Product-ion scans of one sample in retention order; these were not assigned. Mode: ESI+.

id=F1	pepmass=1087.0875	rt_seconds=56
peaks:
	120.0779, 5
	166.0856, 29
	167.0843, 16
	237.0807, 8
	326.1561, 9
	408.2017, 7
	439.2016, 8
	477.2021, 7
	603.2181, 8
	921.5370, 6
	921.8013, 8
	922.0101, 100
	922.0934, 17
	923.0129, 33
	926.0174, 6

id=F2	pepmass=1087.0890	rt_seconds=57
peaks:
	120.0786, 10
	149.0705, 6
	166.0860, 19
	167.0874, 7
	188.0647, 4
	430.1686, 4
	458.2173, 5
	475.2974, 6
	545.3306, 6
	657.6771, 6
	922.0104, 100
	922.3420, 4
	923.0098, 15
	923.1481, 4
	924.0139, 9

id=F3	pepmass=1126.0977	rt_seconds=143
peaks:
	124.9633, 12
	188.0661, 38
	189.0740, 14
	203.0448, 12
	205.0948, 100
	206.1059, 11
	375.9156, 12
	454.2431, 13
	523.2480, 10
	550.2955, 13
	594.3162, 15
	598.1752, 10
	610.3037, 10
	770.2422, 11
	801.2120, 14
	802.3659, 10
	849.3729, 11
	922.0075, 31

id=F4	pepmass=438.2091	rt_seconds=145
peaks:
	58.0224, 12
	103.0596, 15
	106.0415, 14
	110.0707, 13
	136.0746, 33
	145.0639, 13
	156.0729, 43
	183.1104, 16
	201.1196, 22
	203.1021, 100
	207.1121, 14
	208.1193, 17
	215.1310, 14
	226.1623, 15
	229.1265, 17
	244.1358, 20
	307.1127, 15
	391.2097, 24

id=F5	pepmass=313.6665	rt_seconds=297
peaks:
	105.0435, 14
	123.0727, 12
	131.0039, 13
	132.0546, 14
	149.0634, 16
	154.0089, 12
	181.2189, 15
	185.0200, 15
	188.0423, 17
	191.0442, 14
	205.0714, 21
	215.1487, 13
	221.0378, 13
	223.9794, 13
	231.0843, 19
	273.0952, 13
	273.1320, 100
	301.1289, 19

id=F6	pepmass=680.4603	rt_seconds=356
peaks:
	163.1272, 51
	166.0602, 50
	206.0755, 68
	208.0665, 50
	244.1448, 54
	301.9815, 46
	306.1691, 56
	325.1082, 54
	338.1914, 46
	428.9050, 48
	437.1911, 54
	462.4737, 45
	466.0375, 50
	476.8151, 54
	515.0355, 45
	638.0746, 56
	668.1384, 48
	680.4603, 100

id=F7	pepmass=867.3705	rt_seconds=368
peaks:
	453.1656, 100
	454.1680, 22
	455.1656, 14
	456.1704, 4

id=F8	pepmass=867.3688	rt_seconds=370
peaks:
	453.1652, 100
	454.1681, 51
	455.1632, 12
	456.1697, 5

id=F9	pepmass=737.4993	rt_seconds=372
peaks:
	83.0891, 12
	105.0631, 14
	117.0911, 11
	157.1304, 11
	308.2911, 11
	324.1805, 11
	331.0675, 11
	360.1576, 13
	437.1948, 41
	438.1927, 23
	439.2655, 13
	492.2749, 11
	546.4404, 14
	567.5284, 13
	634.0488, 11
	659.0334, 14
	666.4849, 12
	737.5026, 100

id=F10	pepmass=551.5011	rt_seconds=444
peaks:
	54.0718, 12
	104.9927, 10
	176.0696, 11
	186.1330, 12
	219.0737, 11
	229.1559, 11
	233.1103, 17
	239.0069, 11
	272.9440, 10
	307.1617, 11
	315.2344, 11
	333.2091, 11
	336.1367, 11
	379.1667, 100
	432.1890, 13
	506.3613, 12
	547.2081, 13
	551.5015, 11

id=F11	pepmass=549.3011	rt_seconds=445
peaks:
	104.9946, 24
	133.0893, 11
	152.0318, 13
	152.1569, 12
	233.1115, 26
	237.8160, 10
	260.0836, 11
	269.1020, 11
	278.8912, 11
	280.0710, 13
	301.1397, 11
	379.1690, 100
	380.1758, 38
	381.1734, 18
	404.4911, 11
	474.2150, 11
	547.2223, 12
	549.2966, 12

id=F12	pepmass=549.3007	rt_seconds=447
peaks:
	95.0853, 14
	135.0088, 13
	233.1122, 14
	234.1165, 15
	244.1297, 13
	249.2315, 12
	295.1226, 13
	296.3328, 12
	379.1697, 100
	380.1698, 31
	381.1651, 14
	385.1997, 14
	386.7776, 14
	394.2455, 15
	401.2790, 16
	475.3022, 14
	489.3558, 13
	546.3484, 12

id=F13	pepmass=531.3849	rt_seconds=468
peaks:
	111.0448, 17
	169.8550, 12
	177.0440, 11
	184.9736, 12
	216.8808, 11
	223.1467, 11
	237.0527, 12
	242.9379, 13
	244.9934, 11
	270.9765, 11
	342.9090, 11
	361.9895, 14
	389.2202, 12
	391.0971, 12
	429.1230, 11
	482.9465, 11
	529.2806, 11
	531.3868, 100

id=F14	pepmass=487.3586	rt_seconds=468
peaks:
	85.0649, 11
	146.9324, 10
	149.0194, 9
	162.0473, 10
	176.0587, 8
	217.0419, 7
	290.8719, 9
	355.1759, 9
	371.1775, 7
	376.3081, 9
	400.2552, 7
	413.1682, 10
	416.1922, 7
	416.5046, 7
	437.6856, 8
	446.2657, 7
	485.1552, 7
	487.3573, 100

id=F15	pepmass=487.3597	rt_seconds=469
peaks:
	115.0350, 10
	206.9352, 7
	221.1141, 9
	231.0945, 11
	236.1261, 7
	285.9730, 7
	306.0019, 7
	314.1158, 10
	343.2108, 11
	366.8203, 7
	410.1592, 9
	427.2142, 7
	428.4766, 9
	433.7144, 8
	436.1522, 7
	479.5230, 7
	485.3346, 9
	487.3572, 100

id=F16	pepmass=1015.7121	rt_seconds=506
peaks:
	350.3008, 7
	351.2502, 8
	353.2741, 12
	358.3159, 7
	376.9805, 9
	532.3737, 7
	612.6049, 8
	627.6242, 9
	641.5659, 7
	668.7824, 7
	685.4357, 100
	686.4420, 49
	686.5208, 10
	687.4412, 44
	687.6735, 8
	745.5289, 7
	884.9999, 7
	889.8264, 7

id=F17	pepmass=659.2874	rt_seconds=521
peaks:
	140.0723, 11
	232.0781, 11
	302.0094, 10
	317.9295, 10
	336.1475, 11
	383.1472, 15
	394.1070, 9
	433.1853, 9
	439.2041, 15
	440.2018, 11
	495.2631, 60
	503.0606, 9
	550.7384, 9
	551.3257, 65
	599.3571, 9
	607.2379, 10
	607.3887, 50
	659.2892, 100

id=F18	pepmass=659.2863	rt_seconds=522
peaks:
	176.0697, 13
	178.1226, 13
	370.8337, 15
	389.2641, 13
	439.2002, 26
	447.2919, 15
	487.0014, 21
	495.1999, 13
	495.2665, 99
	527.1846, 13
	551.3243, 100
	554.9877, 14
	583.2701, 16
	598.5353, 14
	607.3907, 36
	608.3803, 15
	657.5604, 13
	659.2925, 49

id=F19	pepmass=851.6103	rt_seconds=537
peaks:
	125.1300, 16
	129.0992, 14
	186.0949, 15
	221.1529, 16
	253.2551, 15
	274.9674, 13
	299.2691, 13
	301.1083, 34
	310.0146, 14
	413.2617, 16
	465.3560, 14
	466.3589, 21
	550.5071, 13
	551.5021, 100
	551.5752, 13
	552.5024, 22
	703.9438, 16
	851.6057, 30

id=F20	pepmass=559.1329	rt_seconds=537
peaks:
	130.0814, 10
	176.0675, 13
	225.0605, 14
	236.7899, 10
	242.8483, 11
	268.9941, 11
	276.9025, 10
	283.2068, 10
	301.2110, 100
	302.2134, 22
	311.0270, 10
	312.7262, 11
	373.1154, 15
	378.3785, 11
	413.2536, 12
	432.0813, 11
	557.4785, 10
	559.1282, 16

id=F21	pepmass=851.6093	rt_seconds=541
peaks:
	125.1300, 17
	162.0501, 13
	189.0162, 13
	222.1711, 17
	263.9513, 17
	283.1032, 14
	283.1500, 13
	301.1126, 24
	323.0901, 15
	346.7858, 13
	351.9134, 14
	472.8348, 16
	551.5105, 100
	552.5051, 23
	575.4894, 13
	623.4272, 15
	685.4413, 29
	851.6124, 31

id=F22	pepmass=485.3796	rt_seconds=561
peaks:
	148.9928, 12
	162.9039, 11
	174.0494, 9
	175.0317, 10
	182.8924, 10
	184.8846, 10
	199.1263, 10
	245.8470, 11
	254.8520, 9
	257.2664, 13
	259.0455, 9
	313.2782, 9
	385.4216, 11
	386.2612, 11
	399.7785, 11
	448.2926, 9
	455.4256, 10
	485.3799, 100

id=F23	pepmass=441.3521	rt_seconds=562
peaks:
	81.0704, 9
	109.1013, 11
	184.8904, 11
	188.9454, 12
	234.7968, 10
	236.0596, 8
	284.0475, 9
	298.2010, 11
	300.1437, 9
	305.0576, 9
	328.4078, 6
	332.7306, 7
	434.9753, 6
	435.9916, 7
	438.3484, 10
	438.5085, 7
	439.5104, 7
	441.3579, 100

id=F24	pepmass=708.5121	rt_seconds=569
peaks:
	157.1232, 11
	439.1900, 12
	495.2659, 53
	496.2650, 43
	551.3291, 93
	551.4225, 10
	552.3317, 44
	552.3828, 10
	553.3372, 14
	569.4349, 10
	607.3924, 100
	607.5081, 12
	608.3973, 72
	609.3983, 26
	611.3753, 11
	663.4547, 92
	664.4523, 63
	665.4678, 12

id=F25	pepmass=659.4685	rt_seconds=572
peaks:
	87.0483, 12
	106.9274, 9
	162.9062, 9
	343.1001, 10
	383.1403, 12
	439.2052, 14
	440.1925, 8
	493.3642, 11
	495.2633, 100
	495.3308, 8
	531.7252, 9
	541.1270, 9
	551.3256, 85
	551.4169, 10
	552.3214, 11
	607.3884, 46
	608.4022, 16
	659.4600, 33

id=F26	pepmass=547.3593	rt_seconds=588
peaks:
	85.9786, 18
	118.0935, 12
	123.0792, 15
	127.1123, 16
	153.1611, 12
	157.0817, 74
	158.0889, 13
	213.1671, 15
	219.1734, 13
	258.1822, 12
	282.2805, 12
	298.3644, 12
	332.2115, 13
	381.2629, 19
	413.2616, 100
	414.2643, 20
	438.4472, 13
	545.3677, 13

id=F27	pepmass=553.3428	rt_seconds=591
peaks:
	166.0884, 16
	185.1360, 19
	203.1212, 13
	234.1145, 14
	301.1409, 22
	310.8445, 15
	369.9494, 14
	377.0647, 15
	413.2629, 23
	414.2704, 13
	550.0199, 16
	550.6276, 100
	551.3321, 27
	551.3746, 28
	551.3833, 14
	551.5002, 18
	551.6336, 50
	553.3372, 27

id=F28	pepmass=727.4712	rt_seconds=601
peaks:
	145.0878, 5
	200.1210, 7
	203.1322, 7
	435.2983, 5
	554.6271, 4
	685.4363, 100
	685.5377, 6
	686.4425, 39
	687.4476, 8
	688.4464, 4
	727.4716, 19

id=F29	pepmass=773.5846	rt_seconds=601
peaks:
	99.0808, 15
	108.0877, 15
	111.1162, 12
	112.0844, 12
	151.0162, 14
	157.1181, 15
	185.1092, 13
	195.0035, 33
	215.1340, 12
	219.1774, 16
	233.1750, 14
	255.1623, 12
	295.9016, 12
	322.8115, 13
	363.3000, 12
	371.2423, 12
	771.6002, 14
	773.5863, 100

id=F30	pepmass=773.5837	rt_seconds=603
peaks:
	87.0419, 19
	99.9791, 15
	108.0881, 19
	117.0905, 42
	141.1637, 21
	163.1096, 15
	163.9357, 16
	195.0012, 45
	219.1724, 44
	242.2763, 16
	256.1630, 17
	276.8860, 15
	339.0879, 18
	393.1761, 15
	429.2800, 16
	466.4542, 18
	503.3192, 18
	773.5819, 100

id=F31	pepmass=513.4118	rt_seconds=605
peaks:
	81.0344, 4
	123.0395, 4
	135.0040, 8
	194.1089, 4
	195.1211, 4
	227.1409, 5
	234.0081, 4
	252.8692, 4
	282.1705, 4
	283.2588, 7
	284.2581, 4
	285.8524, 4
	325.1800, 4
	346.1675, 5
	469.3911, 4
	481.1356, 4
	510.8393, 4
	513.4146, 100

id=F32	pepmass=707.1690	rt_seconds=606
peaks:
	200.9708, 15
	224.0684, 15
	225.0586, 20
	240.0927, 17
	356.0763, 15
	357.0691, 36
	359.0419, 22
	495.2778, 26
	551.3336, 29
	552.3290, 29
	607.3858, 43
	608.3922, 21
	610.4048, 14
	663.4515, 67
	664.4518, 28
	705.4309, 28
	705.5147, 17
	707.1688, 100

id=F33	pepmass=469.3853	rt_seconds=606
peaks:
	84.0815, 9
	109.1052, 9
	123.1035, 9
	134.0172, 6
	176.0615, 6
	198.9693, 12
	236.1264, 6
	271.1019, 6
	272.2512, 9
	281.8133, 7
	283.2668, 10
	299.3171, 7
	313.3169, 6
	355.9034, 6
	356.0760, 8
	436.0074, 8
	466.3596, 7
	469.3841, 100

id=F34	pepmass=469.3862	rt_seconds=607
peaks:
	149.1384, 3
	162.0600, 3
	180.9832, 3
	184.9061, 2
	198.9691, 3
	244.9406, 2
	299.0522, 3
	299.2035, 3
	318.7876, 3
	349.8127, 3
	414.8754, 3
	419.1176, 2
	439.3552, 2
	465.0723, 3
	466.5096, 3
	467.3129, 4
	467.3420, 3
	469.3882, 100

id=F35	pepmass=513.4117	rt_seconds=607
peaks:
	118.0892, 7
	123.0792, 7
	133.0959, 7
	151.1455, 6
	210.0498, 8
	256.2638, 6
	316.1841, 6
	362.2053, 6
	383.2350, 6
	421.0856, 6
	469.2918, 8
	470.2828, 8
	471.2749, 7
	474.3656, 7
	476.3030, 6
	479.0794, 7
	511.3895, 11
	513.4100, 100

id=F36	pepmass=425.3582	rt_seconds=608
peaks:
	90.9763, 7
	93.0663, 6
	162.1031, 5
	184.8845, 7
	198.9916, 5
	199.1262, 5
	200.1374, 5
	200.1992, 6
	241.1596, 5
	245.2145, 6
	284.8180, 5
	301.1150, 6
	335.6517, 5
	337.9172, 7
	423.2218, 5
	423.2995, 5
	423.3895, 7
	425.3578, 100

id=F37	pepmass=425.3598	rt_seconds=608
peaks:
	107.0840, 5
	141.1284, 5
	145.1071, 5
	157.0833, 6
	183.1374, 6
	184.8819, 4
	187.1189, 5
	246.2277, 7
	273.2200, 5
	295.2182, 5
	299.2865, 6
	340.1176, 8
	356.4216, 6
	370.3438, 5
	381.3156, 7
	383.3330, 5
	422.1068, 5
	425.3606, 100

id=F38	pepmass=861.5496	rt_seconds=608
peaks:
	137.1050, 20
	268.1147, 16
	288.1496, 16
	308.9726, 16
	415.1720, 75
	417.1872, 16
	471.2397, 100
	472.2388, 28
	505.3286, 16
	527.3002, 81
	528.3005, 33
	563.2223, 28
	581.2452, 17
	583.3709, 17
	619.2886, 25
	637.2947, 28
	676.3691, 17
	731.4085, 19

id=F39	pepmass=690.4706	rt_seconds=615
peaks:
	157.1219, 11
	190.9006, 10
	195.7995, 7
	242.1767, 8
	242.2819, 6
	243.3041, 6
	264.1775, 8
	293.1893, 8
	354.8320, 7
	358.1764, 7
	583.0299, 7
	607.3852, 10
	629.3181, 7
	686.7973, 7
	687.4445, 7
	688.4743, 100
	688.5690, 17
	690.4781, 29

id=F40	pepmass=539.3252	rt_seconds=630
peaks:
	90.9425, 17
	135.0108, 22
	154.9704, 20
	254.2437, 16
	264.2814, 18
	281.1671, 17
	281.2914, 46
	282.2780, 100
	283.2776, 45
	299.3022, 34
	310.3143, 18
	329.1327, 16
	343.0281, 17
	370.3100, 19
	371.1644, 16
	497.2796, 50
	499.2838, 16
	537.4061, 26

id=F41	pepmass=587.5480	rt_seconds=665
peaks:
	95.0852, 15
	115.0779, 22
	162.0501, 7
	176.0627, 8
	199.1386, 8
	216.9222, 11
	226.9464, 12
	258.0229, 9
	283.2846, 7
	299.0114, 9
	366.1474, 8
	419.3501, 7
	427.7617, 8
	461.3293, 7
	473.3104, 7
	520.2647, 7
	585.5176, 10
	587.5490, 100

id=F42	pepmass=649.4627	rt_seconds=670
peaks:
	47.9166, 15
	90.9783, 15
	116.0481, 17
	123.0793, 13
	132.0957, 13
	139.0718, 14
	213.0769, 27
	216.9155, 13
	217.9334, 14
	229.0734, 32
	311.0094, 13
	312.0355, 22
	322.1651, 23
	422.0941, 14
	535.3196, 16
	537.3359, 46
	647.4487, 56
	649.4683, 100

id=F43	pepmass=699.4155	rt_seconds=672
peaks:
	132.1014, 15
	157.1206, 14
	158.9625, 26
	176.0670, 18
	177.1158, 13
	190.9068, 11
	226.9494, 22
	291.8022, 15
	400.2720, 12
	412.4017, 10
	426.9359, 11
	445.0076, 11
	458.2943, 13
	498.2970, 10
	612.4126, 13
	645.3697, 20
	656.4393, 12
	699.4129, 100

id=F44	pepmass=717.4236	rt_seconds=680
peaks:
	137.0977, 18
	162.0473, 16
	175.1367, 16
	187.0668, 15
	194.9982, 32
	243.9354, 15
	251.0765, 14
	307.1645, 16
	359.0717, 15
	365.0330, 14
	455.1961, 19
	476.2594, 15
	497.2753, 100
	498.2830, 16
	605.2986, 14
	697.4545, 14
	713.9786, 14
	717.4276, 21

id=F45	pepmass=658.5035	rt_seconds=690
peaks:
	61.9575, 7
	135.0011, 7
	178.0195, 7
	225.0769, 22
	226.9449, 10
	243.0938, 7
	246.0941, 8
	250.9044, 8
	424.0335, 7
	434.2537, 9
	544.3568, 8
	545.3574, 10
	546.3752, 23
	547.3769, 11
	549.3343, 11
	602.4379, 7
	656.4904, 29
	658.5023, 100

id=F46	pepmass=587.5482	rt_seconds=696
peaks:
	90.9775, 25
	120.9864, 13
	156.0980, 14
	158.9598, 21
	172.9759, 12
	175.0332, 11
	186.9963, 13
	218.9412, 13
	226.9510, 23
	291.1198, 13
	310.3086, 12
	381.0708, 12
	381.7075, 12
	406.3319, 11
	407.3263, 11
	565.3950, 13
	566.3785, 14
	587.5504, 100

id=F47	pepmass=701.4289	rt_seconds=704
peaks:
	87.0789, 14
	133.1005, 15
	208.9650, 15
	226.9489, 40
	247.1922, 13
	261.1711, 16
	275.9472, 14
	287.9973, 16
	415.2522, 14
	430.9784, 13
	554.4344, 16
	562.4394, 15
	683.8405, 14
	698.4296, 26
	698.4633, 23
	698.9658, 29
	699.4484, 23
	701.4326, 100

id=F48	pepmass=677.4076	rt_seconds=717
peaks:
	86.0967, 14
	90.9802, 16
	135.0051, 23
	135.0295, 17
	176.0693, 23
	184.9794, 14
	225.2843, 18
	241.1445, 14
	272.0481, 14
	282.3444, 14
	300.1055, 13
	311.8515, 16
	346.6562, 13
	412.3611, 16
	511.2505, 23
	551.3624, 17
	624.3358, 15
	677.4102, 100

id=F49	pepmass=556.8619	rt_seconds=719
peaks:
	87.0421, 97
	99.0790, 51
	130.0659, 52
	135.0021, 55
	157.1434, 62
	158.9614, 93
	175.1322, 52
	204.9819, 56
	216.9229, 77
	226.9532, 91
	253.1135, 58
	268.0143, 54
	277.2111, 59
	284.0010, 50
	420.8873, 100
	552.1404, 56
	553.8467, 50
	555.3200, 95

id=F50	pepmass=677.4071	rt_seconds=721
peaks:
	184.9952, 14
	226.9549, 14
	266.2035, 15
	273.9493, 18
	284.8144, 13
	311.0159, 13
	314.8632, 23
	371.1736, 14
	408.0121, 15
	470.4377, 13
	474.4952, 14
	513.3807, 17
	545.4830, 14
	611.4128, 18
	675.4294, 14
	675.4752, 23
	675.5427, 13
	677.4028, 100

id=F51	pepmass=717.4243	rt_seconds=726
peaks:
	195.0009, 14
	225.0877, 15
	226.9500, 21
	243.9418, 16
	312.0284, 14
	312.2938, 15
	409.2744, 12
	417.3696, 12
	436.8505, 12
	451.7929, 13
	497.2794, 100
	498.2800, 42
	499.2950, 12
	606.8899, 13
	674.3295, 12
	687.5106, 13
	713.9581, 15
	717.4217, 50

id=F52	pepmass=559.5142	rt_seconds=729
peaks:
	90.9763, 11
	134.9946, 11
	149.0169, 12
	158.9653, 17
	162.0494, 18
	216.9212, 21
	226.9493, 21
	233.0115, 11
	270.0544, 11
	284.9621, 11
	308.9125, 11
	375.1251, 12
	415.3815, 13
	526.7453, 14
	556.7957, 15
	557.4305, 21
	557.4794, 11
	559.5156, 100

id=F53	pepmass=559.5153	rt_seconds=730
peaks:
	90.9743, 17
	133.0796, 19
	146.9997, 17
	158.9619, 37
	162.0431, 18
	162.0597, 25
	176.0717, 22
	184.9755, 18
	226.1198, 19
	226.9530, 31
	230.9885, 26
	252.9665, 19
	255.0164, 19
	357.1437, 26
	431.2623, 18
	515.3099, 36
	557.0107, 20
	559.5110, 100

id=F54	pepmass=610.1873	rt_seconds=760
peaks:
	149.0461, 39
	158.9611, 25
	167.0570, 43
	221.0849, 45
	222.0817, 28
	226.9588, 28
	239.0908, 42
	241.0934, 24
	268.9953, 27
	281.0547, 40
	285.0121, 50
	286.0068, 31
	299.0642, 40
	300.0595, 26
	355.0706, 100
	356.0709, 42
	357.0725, 45
	607.3618, 30

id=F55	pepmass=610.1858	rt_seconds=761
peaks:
	80.9515, 13
	162.0488, 14
	200.9529, 14
	221.0842, 14
	239.0948, 55
	267.0028, 29
	281.0507, 40
	282.0590, 17
	282.2796, 16
	285.0114, 39
	299.0629, 36
	301.0547, 14
	355.0721, 100
	356.0669, 39
	400.9877, 18
	401.9844, 17
	415.0386, 20
	418.9945, 25

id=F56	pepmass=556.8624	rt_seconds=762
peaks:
	125.9723, 24
	147.1041, 31
	158.9552, 27
	200.9517, 27
	215.1228, 29
	216.9211, 48
	218.9231, 55
	226.9520, 100
	227.0487, 34
	233.0852, 30
	270.9873, 28
	389.3511, 26
	432.9754, 25
	433.0251, 26
	488.2841, 26
	507.0828, 30
	514.9696, 26
	554.3770, 61

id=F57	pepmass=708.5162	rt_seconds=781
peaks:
	226.7830, 10
	408.6540, 12
	439.2022, 12
	481.4659, 9
	495.2650, 58
	496.2715, 17
	530.7354, 11
	551.3284, 89
	552.3335, 33
	553.3412, 10
	607.3959, 100
	608.3995, 38
	609.3951, 10
	663.4572, 100
	663.5729, 11
	664.4594, 69
	691.1270, 10
	706.5298, 10

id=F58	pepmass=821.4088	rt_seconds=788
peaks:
	155.1175, 6
	156.1346, 8
	157.0821, 8
	158.0963, 11
	158.1130, 5
	158.1704, 5
	158.9624, 8
	159.0927, 5
	159.1178, 5
	200.9568, 5
	216.9153, 5
	226.7427, 6
	533.0612, 5
	685.1257, 6
	685.4360, 100
	686.4362, 42
	687.4354, 8
	727.4658, 5

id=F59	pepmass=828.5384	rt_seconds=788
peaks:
	82.8755, 8
	103.9394, 6
	124.0859, 12
	148.9832, 7
	158.9690, 7
	163.1177, 7
	164.1136, 7
	165.1119, 23
	166.0963, 100
	167.0968, 10
	214.1495, 7
	226.9515, 7
	242.8484, 7
	362.9161, 12
	420.8780, 7
	430.9072, 9
	685.4348, 26
	686.4346, 8

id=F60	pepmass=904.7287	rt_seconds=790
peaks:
	158.9871, 9
	226.9497, 19
	240.1448, 8
	242.1916, 10
	242.2825, 100
	243.1749, 9
	243.2894, 21
	243.9454, 9
	355.0671, 9
	362.9257, 22
	430.9072, 26
	482.8545, 8
	498.8904, 11
	607.3900, 9
	608.3892, 11
	663.4617, 26
	686.4330, 9
	904.7209, 17

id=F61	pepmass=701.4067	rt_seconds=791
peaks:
	90.9779, 18
	103.9415, 11
	140.0677, 9
	158.9655, 22
	190.9178, 9
	215.1370, 8
	226.9513, 100
	228.9453, 11
	237.8956, 9
	259.9296, 10
	294.9340, 10
	362.9267, 23
	383.0022, 9
	431.9093, 9
	563.1334, 11
	563.5014, 11
	685.4247, 9
	701.4064, 21

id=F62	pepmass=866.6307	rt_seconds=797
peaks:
	90.9763, 14
	204.1224, 16
	216.9219, 24
	226.9495, 17
	232.9084, 12
	298.9147, 12
	301.1120, 27
	362.9194, 15
	362.9699, 14
	378.9507, 13
	383.0794, 15
	565.5189, 100
	566.5248, 39
	593.5353, 13
	598.8699, 13
	624.7772, 13
	711.8345, 12
	866.6363, 15

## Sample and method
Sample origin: Pseudomonas aeruginosa
MS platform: maXis
Preparation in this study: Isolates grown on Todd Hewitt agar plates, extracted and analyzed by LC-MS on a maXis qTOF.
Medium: Todd Hewitt agar
Material: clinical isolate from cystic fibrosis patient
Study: CF Strains Todd Hewitt Agar
Tags: Cystic fibrosis, bacterial isolates
Repository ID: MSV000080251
